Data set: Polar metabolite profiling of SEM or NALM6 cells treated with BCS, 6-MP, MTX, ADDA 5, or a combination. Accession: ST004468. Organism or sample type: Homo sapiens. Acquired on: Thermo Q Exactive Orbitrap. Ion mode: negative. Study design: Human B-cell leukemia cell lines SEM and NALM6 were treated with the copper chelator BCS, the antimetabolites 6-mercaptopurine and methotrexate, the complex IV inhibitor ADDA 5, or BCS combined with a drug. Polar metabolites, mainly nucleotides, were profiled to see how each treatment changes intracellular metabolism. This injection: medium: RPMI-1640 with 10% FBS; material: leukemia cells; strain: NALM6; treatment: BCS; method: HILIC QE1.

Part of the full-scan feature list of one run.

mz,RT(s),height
230.067,409,9.5e5
348.058,409,9.1e5
356.111,409,8.9e5
305.033,409,8.9e5
233.031,409,8.9e5
292.068,409,8.2e5
234.062,409,8.0e5
274.058,409,7.0e5
351.003,409,7.0e5
124.988,409,6.7e5
299.035,409,6.6e5
335.064,409,6.2e5
351.013,409,5.6e5
343.015,409,5.2e5
489.057,409,5.1e5
248.078,409,4.8e5
275.022,409,4.6e5
373.948,409,4.1e5
595.110,409,4.0e5
336.063,412,6.3e6
363.038,412,4.9e6
154.999,412,3.8e6
127.004,412,3.7e6
369.014,412,3.4e6
320.998,412,3.1e6
258.985,412,2.9e6
174.041,412,2.8e6
313.024,412,2.8e6
291.053,412,2.8e6
202.036,412,2.6e6
163.019,412,2.6e6
261.062,412,2.5e6
357.058,412,2.5e6
431.077,412,2.3e6
229.959,412,2.2e6
259.978,412,2.0e6
293.051,412,1.9e6
487.041,412,1.6e6
382.966,412,1.5e6
277.057,412,1.5e6
245.972,412,1.5e6
247.046,412,1.5e6
305.033,412,1.4e6
277.038,412,1.3e6
350.976,412,1.3e6
316.991,412,1.3e6
229.977,412,1.3e6
157.012,412,1.3e6
189.041,412,1.2e6
323.063,412,1.1e6
351.055,412,1.0e6
330.047,412,1.0e6
103.008,412,1.0e6
276.988,412,9.5e5
418.996,412,9.3e5
515.035,412,9.1e5
293.177,412,9.0e5
263.042,412,8.8e5
373.948,412,8.8e5
380.987,412,8.4e5
365.013,412,8.2e5
428.096,412,8.2e5
563.950,412,8.0e5
274.057,412,7.9e5
148.033,412,7.6e5
446.991,412,7.3e5
234.062,412,7.3e5
259.046,412,7.2e5
274.001,412,7.0e5
459.046,412,6.7e5
162.969,412,6.6e5
362.994,412,6.5e5
315.034,412,6.4e5
248.078,412,6.4e5
245.031,412,6.4e5
275.980,412,6.3e5
318.083,412,6.2e5
259.057,412,6.1e5
279.069,412,6.0e5
247.027,412,5.7e5
305.052,412,5.3e5
322.048,412,5.3e5
144.030,412,5.3e5
291.975,412,4.9e5
170.046,412,4.9e5
88.041,412,4.7e5
391.002,412,4.4e5
231.032,412,4.3e5
273.073,413,1.1e6
291.073,413,5.6e5
163.033,413,2.9e6
80.965,413,1.7e6
83.025,413,7.4e5
81.046,413,4.8e5
83.014,415,1.3e6
163.036,415,6.2e5
163.081,415,5.3e5
128.983,415,5.1e5
95.980,415,4.1e5
144.006,417,2.1e6
